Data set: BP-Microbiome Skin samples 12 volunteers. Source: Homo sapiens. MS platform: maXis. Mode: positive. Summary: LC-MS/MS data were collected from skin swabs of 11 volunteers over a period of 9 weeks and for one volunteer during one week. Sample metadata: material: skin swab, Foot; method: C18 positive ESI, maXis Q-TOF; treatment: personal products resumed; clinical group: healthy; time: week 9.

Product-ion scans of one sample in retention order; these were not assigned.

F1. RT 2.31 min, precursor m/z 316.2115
316.211 -> I=100
102.089 -> I=65
159.111 -> I=58
281.095 -> I=56
263.096 -> I=50
288.134 -> I=50
115.042 -> I=48
173.122 -> I=43
209.084 -> I=42
265.139 -> I=38
194.061 -> I=38
123.112 -> I=36
222.084 -> I=34
268.973 -> I=34
191.065 -> I=34
291.067 -> I=33
153.054 -> I=32
163.045 -> I=32
186.123 -> I=32
197.079 -> I=31
223.056 -> I=31
255.124 -> I=31
131.082 -> I=30
313.379 -> I=30
184.073 -> I=30
97.028 -> I=29
105.033 -> I=29
182.075 -> I=28

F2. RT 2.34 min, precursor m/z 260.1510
167.106 -> I=100
244.140 -> I=73
245.207 -> I=65
141.089 -> I=64
132.106 -> I=63
225.140 -> I=63
207.137 -> I=59
166.980 -> I=57
203.097 -> I=54
244.050 -> I=52
214.139 -> I=51
227.128 -> I=51
206.866 -> I=48
243.138 -> I=48
260.154 -> I=45
219.031 -> I=36
99.045 -> I=34
197.126 -> I=30
219.057 -> I=26
184.176 -> I=22
112.093 -> I=6

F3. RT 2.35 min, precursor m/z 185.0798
185.078 -> I=100
153.053 -> I=57
153.076 -> I=54
169.083 -> I=53
125.059 -> I=44
111.042 -> I=42
141.073 -> I=40
130.950 -> I=37
89.938 -> I=36
109.081 -> I=36
154.065 -> I=36
168.966 -> I=31
159.973 -> I=29
117.982 -> I=29
125.984 -> I=29
170.056 -> I=29
141.056 -> I=27

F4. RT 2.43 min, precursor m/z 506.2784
173.128 -> I=100
401.232 -> I=68
201.128 -> I=67
499.736 -> I=63
187.066 -> I=61
249.104 -> I=53
212.099 -> I=51
270.141 -> I=50
114.146 -> I=49
259.009 -> I=46
338.230 -> I=46
211.070 -> I=46
339.177 -> I=45
269.798 -> I=43
321.012 -> I=42
242.076 -> I=41
245.145 -> I=41
356.228 -> I=41
463.074 -> I=41
397.177 -> I=40
279.088 -> I=39
296.159 -> I=39
312.211 -> I=39
416.202 -> I=39
457.168 -> I=38
463.211 -> I=38
216.096 -> I=37
288.164 -> I=37

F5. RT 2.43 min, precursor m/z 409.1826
409.185 -> I=100
341.183 -> I=30
181.100 -> I=29
366.921 -> I=27
260.155 -> I=25
254.092 -> I=23
120.066 -> I=22
169.062 -> I=22
155.082 -> I=21
253.111 -> I=21
110.071 -> I=20
233.037 -> I=20
278.156 -> I=20
407.198 -> I=20
407.263 -> I=18
219.104 -> I=18
235.087 -> I=18
211.058 -> I=18
243.184 -> I=17
321.083 -> I=17
229.115 -> I=16
84.045 -> I=16
165.051 -> I=16
317.120 -> I=15
355.020 -> I=15
393.110 -> I=15
391.111 -> I=14
340.093 -> I=12

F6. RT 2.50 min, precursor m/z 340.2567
340.262 -> I=100
337.930 -> I=53
129.104 -> I=49
160.121 -> I=43
108.035 -> I=40
323.095 -> I=37
130.062 -> I=36
209.165 -> I=35
275.078 -> I=35
298.356 -> I=33
209.107 -> I=32
305.125 -> I=32
313.174 -> I=31
323.259 -> I=31
121.103 -> I=30
214.113 -> I=30
322.253 -> I=30
116.991 -> I=29
228.180 -> I=28
115.087 -> I=26
163.073 -> I=26
229.166 -> I=26
321.129 -> I=25
323.138 -> I=23
260.823 -> I=17
147.955 -> I=4

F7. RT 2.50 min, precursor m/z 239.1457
239.144 -> I=100
97.100 -> I=57
198.044 -> I=47
221.107 -> I=45
165.049 -> I=44
223.122 -> I=42
133.072 -> I=38
181.085 -> I=29
185.159 -> I=29
215.777 -> I=12

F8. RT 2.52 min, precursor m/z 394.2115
394.216 -> I=100
209.078 -> I=80
376.102 -> I=67
132.108 -> I=64
155.087 -> I=63
166.092 -> I=61
259.101 -> I=53
275.012 -> I=50
178.078 -> I=45
224.114 -> I=44
329.209 -> I=42
170.053 -> I=41
191.092 -> I=39
259.015 -> I=39
262.147 -> I=39
379.103 -> I=39
254.162 -> I=38
329.173 -> I=38
236.122 -> I=35
133.083 -> I=33
201.045 -> I=33
378.206 -> I=30
257.051 -> I=29
338.043 -> I=26
317.205 -> I=18
357.200 -> I=18
271.302 -> I=17
283.091 -> I=17

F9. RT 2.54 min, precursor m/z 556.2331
347.149 -> I=100
349.154 -> I=54
243.160 -> I=51
252.100 -> I=48
490.747 -> I=48
255.142 -> I=41
553.220 -> I=41
277.083 -> I=40
148.049 -> I=40
175.078 -> I=38
343.113 -> I=38
227.068 -> I=37
227.163 -> I=37
115.051 -> I=37
363.141 -> I=37
487.669 -> I=35
401.121 -> I=35
495.121 -> I=35
86.093 -> I=34
110.071 -> I=32
303.120 -> I=32
177.055 -> I=31
235.075 -> I=31
269.188 -> I=31
301.949 -> I=31
554.230 -> I=31
395.048 -> I=31
227.118 -> I=29

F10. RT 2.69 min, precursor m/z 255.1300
239.150 -> I=100
237.146 -> I=68
133.083 -> I=57
209.116 -> I=54
99.073 -> I=49
163.075 -> I=48
196.107 -> I=47
149.101 -> I=46
165.089 -> I=46
237.113 -> I=45
173.082 -> I=44
195.092 -> I=43
195.110 -> I=40
232.034 -> I=40
125.028 -> I=35
237.186 -> I=33
99.041 -> I=17
231.015 -> I=17
105.071 -> I=12

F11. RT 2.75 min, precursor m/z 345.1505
345.155 -> I=100
163.074 -> I=42
211.159 -> I=31
290.233 -> I=28
169.096 -> I=26
312.123 -> I=25
315.119 -> I=25
223.065 -> I=24
215.131 -> I=24
235.072 -> I=24
283.141 -> I=24
157.127 -> I=23
185.165 -> I=23
212.073 -> I=23
263.056 -> I=23
183.098 -> I=22
135.113 -> I=22
123.045 -> I=21
209.107 -> I=21
229.079 -> I=21
249.098 -> I=21
326.229 -> I=21
215.065 -> I=20
262.067 -> I=20
291.101 -> I=20
228.069 -> I=20
267.092 -> I=20
327.065 -> I=20

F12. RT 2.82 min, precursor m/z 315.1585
279.140 -> I=100
151.037 -> I=96
121.083 -> I=60
297.146 -> I=58
285.045 -> I=55
237.101 -> I=53
107.049 -> I=51
99.047 -> I=49
283.091 -> I=49
86.980 -> I=47
157.127 -> I=45
201.091 -> I=45
253.127 -> I=45
227.143 -> I=45
294.063 -> I=45
297.019 -> I=45
270.177 -> I=44
123.120 -> I=43
279.088 -> I=43
291.013 -> I=43
149.059 -> I=42
203.131 -> I=42
281.138 -> I=42
297.084 -> I=42
185.124 -> I=39
195.103 -> I=39
186.107 -> I=37
120.081 -> I=37

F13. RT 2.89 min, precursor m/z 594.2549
197.078 -> I=100
279.115 -> I=18
436.175 -> I=17
531.132 -> I=17
183.088 -> I=15
351.177 -> I=15
419.067 -> I=15
591.225 -> I=15
278.086 -> I=15
479.438 -> I=14
323.149 -> I=14
209.073 -> I=14
319.118 -> I=14
592.267 -> I=14
167.075 -> I=14
177.048 -> I=14
541.292 -> I=14
198.083 -> I=13
455.966 -> I=13
591.194 -> I=13
199.089 -> I=13
233.089 -> I=13
400.019 -> I=13
247.106 -> I=12
302.108 -> I=12
266.154 -> I=12
325.096 -> I=12
330.133 -> I=12

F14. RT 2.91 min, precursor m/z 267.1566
249.109 -> I=100
267.156 -> I=84
189.124 -> I=73
187.071 -> I=63
99.063 -> I=60
167.109 -> I=53
236.064 -> I=52
221.131 -> I=50
117.092 -> I=44
141.087 -> I=44
152.155 -> I=41
160.925 -> I=41
99.043 -> I=40
185.138 -> I=40
167.029 -> I=39
199.069 -> I=39
251.050 -> I=39
81.070 -> I=36
161.096 -> I=36
159.061 -> I=35
233.068 -> I=35
118.090 -> I=34
145.101 -> I=34
98.974 -> I=34
205.122 -> I=31
250.122 -> I=31
127.077 -> I=29
245.958 -> I=29

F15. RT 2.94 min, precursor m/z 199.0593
199.062 -> I=100
140.047 -> I=45
97.065 -> I=41
113.099 -> I=32
180.106 -> I=31
155.112 -> I=31
130.123 -> I=20
182.123 -> I=19
167.031 -> I=10
121.086 -> I=7

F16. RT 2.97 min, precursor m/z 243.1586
225.119 -> I=100
137.101 -> I=57
123.113 -> I=55
97.100 -> I=47
167.103 -> I=47
125.091 -> I=45
183.101 -> I=45
207.141 -> I=43
189.119 -> I=41
223.942 -> I=39
194.130 -> I=36
143.106 -> I=32
224.129 -> I=28

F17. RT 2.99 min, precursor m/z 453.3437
453.343 -> I=100
85.028 -> I=51
451.260 -> I=37
209.162 -> I=34
419.178 -> I=34
210.167 -> I=33
451.241 -> I=32
140.066 -> I=32
128.072 -> I=31
151.041 -> I=30
160.988 -> I=30
182.161 -> I=30
343.099 -> I=29
435.342 -> I=29
96.076 -> I=29
228.163 -> I=29
139.045 -> I=27
227.175 -> I=27
145.072 -> I=25
345.142 -> I=25
200.142 -> I=24
210.089 -> I=24
295.192 -> I=24
435.059 -> I=24
249.110 -> I=23
226.191 -> I=22
393.205 -> I=22
227.196 -> I=22

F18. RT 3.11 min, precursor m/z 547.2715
285.130 -> I=100
459.761 -> I=30
464.029 -> I=28
177.053 -> I=27
246.149 -> I=27
270.079 -> I=27
233.074 -> I=24
263.082 -> I=24
414.226 -> I=24
301.193 -> I=24
511.187 -> I=24
181.054 -> I=23
377.148 -> I=22
167.069 -> I=22
234.089 -> I=22
301.100 -> I=22
532.274 -> I=22
541.157 -> I=22
86.095 -> I=21
203.100 -> I=21
191.142 -> I=20
528.295 -> I=20
267.147 -> I=20
423.199 -> I=20
451.169 -> I=20
345.207 -> I=19
491.184 -> I=19
319.070 -> I=19

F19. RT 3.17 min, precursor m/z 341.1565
341.157 -> I=100
163.073 -> I=57
324.401 -> I=32
281.015 -> I=28
281.138 -> I=22
113.078 -> I=21
223.092 -> I=20
309.110 -> I=20
100.934 -> I=19
282.172 -> I=19
307.143 -> I=19
310.090 -> I=19
314.150 -> I=19
100.966 -> I=18
105.037 -> I=18
130.868 -> I=18
232.065 -> I=18
249.095 -> I=18
265.107 -> I=18
339.221 -> I=18
85.065 -> I=17
201.127 -> I=17
259.162 -> I=17
134.089 -> I=16
167.047 -> I=16
137.094 -> I=16
238.066 -> I=16
305.163 -> I=16

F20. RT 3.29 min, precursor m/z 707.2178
181.049 -> I=100
193.090 -> I=65
327.171 -> I=63
658.194 -> I=60
241.084 -> I=57
519.482 -> I=56
177.091 -> I=54
363.177 -> I=54
419.079 -> I=52
225.128 -> I=51
280.066 -> I=51
479.108 -> I=51
435.192 -> I=50
704.711 -> I=50
269.143 -> I=48
658.306 -> I=48
155.068 -> I=47
660.236 -> I=47
425.173 -> I=44
275.104 -> I=43
603.200 -> I=43
161.061 -> I=42
391.202 -> I=41
493.102 -> I=41
413.134 -> I=40
615.034 -> I=40
362.105 -> I=39
194.069 -> I=38

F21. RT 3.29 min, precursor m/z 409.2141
409.215 -> I=100
207.063 -> I=56
151.042 -> I=51
186.094 -> I=51
120.047 -> I=50
284.123 -> I=50
177.083 -> I=46
245.157 -> I=44
277.143 -> I=43
391.209 -> I=42
375.174 -> I=40
380.157 -> I=40
123.080 -> I=39
238.066 -> I=39
259.059 -> I=38
400.174 -> I=38
258.079 -> I=37
327.027 -> I=37
115.110 -> I=36
167.103 -> I=36
185.159 -> I=36
407.198 -> I=36
323.142 -> I=35
180.974 -> I=34
247.153 -> I=34
148.078 -> I=34
167.075 -> I=34
326.111 -> I=33

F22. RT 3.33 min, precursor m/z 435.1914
435.190 -> I=100
107.048 -> I=85
167.075 -> I=54
139.050 -> I=53
123.120 -> I=37
191.106 -> I=36
221.079 -> I=36
321.304 -> I=35
177.053 -> I=35
265.078 -> I=35
342.094 -> I=34
400.138 -> I=34
312.169 -> I=33
365.229 -> I=33
292.072 -> I=33
321.168 -> I=32
97.069 -> I=31
361.235 -> I=31
263.094 -> I=31
133.066 -> I=30
182.056 -> I=28
149.055 -> I=28
213.056 -> I=27
258.130 -> I=27
420.211 -> I=26
245.048 -> I=26
312.099 -> I=26
331.084 -> I=26

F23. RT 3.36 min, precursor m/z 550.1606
550.162 -> I=100
102.067 -> I=34
515.313 -> I=32
292.018 -> I=31
538.488 -> I=31
341.201 -> I=31
404.132 -> I=28
385.099 -> I=27
469.163 -> I=26
487.169 -> I=26
525.188 -> I=26
254.080 -> I=24
388.109 -> I=24
520.216 -> I=24
200.139 -> I=23
365.081 -> I=23
528.510 -> I=23
217.026 -> I=22
266.988 -> I=22
540.783 -> I=22
257.973 -> I=22
365.157 -> I=22
526.980 -> I=22
129.100 -> I=21
192.030 -> I=21
334.202 -> I=21
425.702 -> I=21
406.225 -> I=21

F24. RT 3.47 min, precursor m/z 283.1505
283.150 -> I=100
266.150 -> I=52
223.131 -> I=47
179.075 -> I=44
267.267 -> I=42
265.149 -> I=40
123.040 -> I=40
175.070 -> I=40
172.147 -> I=39
249.142 -> I=39
153.027 -> I=35
143.101 -> I=34
267.156 -> I=34
163.116 -> I=33
265.249 -> I=27
98.102 -> I=26
121.094 -> I=26
231.145 -> I=25
166.156 -> I=21
219.107 -> I=15
223.110 -> I=8

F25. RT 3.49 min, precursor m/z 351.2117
351.215 -> I=100
342.738 -> I=47
277.113 -> I=40
97.065 -> I=38
333.065 -> I=37
135.040 -> I=35
255.136 -> I=34
314.195 -> I=33
325.063 -> I=32
137.066 -> I=31
250.134 -> I=31
271.155 -> I=31
299.195 -> I=31
140.068 -> I=29
245.120 -> I=29
291.054 -> I=29
333.755 -> I=27
262.096 -> I=26
152.060 -> I=24
316.179 -> I=24
279.102 -> I=23
202.103 -> I=22
159.121 -> I=20
218.067 -> I=20
288.097 -> I=20
315.162 -> I=19
335.217 -> I=18
349.157 -> I=18

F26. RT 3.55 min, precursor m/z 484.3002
484.301 -> I=100
148.105 -> I=45
168.164 -> I=42
260.974 -> I=41
362.056 -> I=38
167.111 -> I=37
287.109 -> I=36
241.140 -> I=36
189.108 -> I=35
322.085 -> I=35
467.164 -> I=35
157.124 -> I=34
156.082 -> I=33
251.085 -> I=33
179.032 -> I=32
463.134 -> I=32
398.208 -> I=31
241.106 -> I=31
356.175 -> I=31
241.081 -> I=30
314.262 -> I=30
311.144 -> I=29
175.036 -> I=28
207.071 -> I=28
464.778 -> I=28
447.104 -> I=27
457.968 -> I=27
206.094 -> I=26

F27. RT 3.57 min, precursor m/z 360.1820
163.075 -> I=100
179.105 -> I=42
307.177 -> I=41
240.076 -> I=40
189.110 -> I=40
185.054 -> I=39
105.029 -> I=37
191.114 -> I=37
341.157 -> I=37
195.100 -> I=36
205.131 -> I=36
342.186 -> I=35
301.075 -> I=34
331.120 -> I=34
152.084 -> I=34
263.175 -> I=34
283.101 -> I=34
343.115 -> I=34
309.212 -> I=33
183.087 -> I=33
225.116 -> I=32
273.185 -> I=31
325.196 -> I=31
211.136 -> I=31
203.114 -> I=30
323.174 -> I=30
223.071 -> I=30
271.168 -> I=30

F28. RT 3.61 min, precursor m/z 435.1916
435.191 -> I=100
417.181 -> I=31
121.039 -> I=23
133.063 -> I=15
107.050 -> I=13
433.121 -> I=12
419.182 -> I=11
364.090 -> I=10
181.052 -> I=10
380.285 -> I=10
235.103 -> I=9
418.187 -> I=9
381.224 -> I=9
233.082 -> I=8
327.408 -> I=8
383.210 -> I=8
180.068 -> I=8
417.240 -> I=8
193.087 -> I=8
108.054 -> I=7
219.099 -> I=7
249.151 -> I=7
365.248 -> I=7
175.115 -> I=7
253.162 -> I=7
387.671 -> I=7
432.843 -> I=7
209.082 -> I=7

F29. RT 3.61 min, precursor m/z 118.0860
118.085 -> I=100
99.077 -> I=18

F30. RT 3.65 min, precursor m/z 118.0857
118.086 -> I=100
78.467 -> I=18
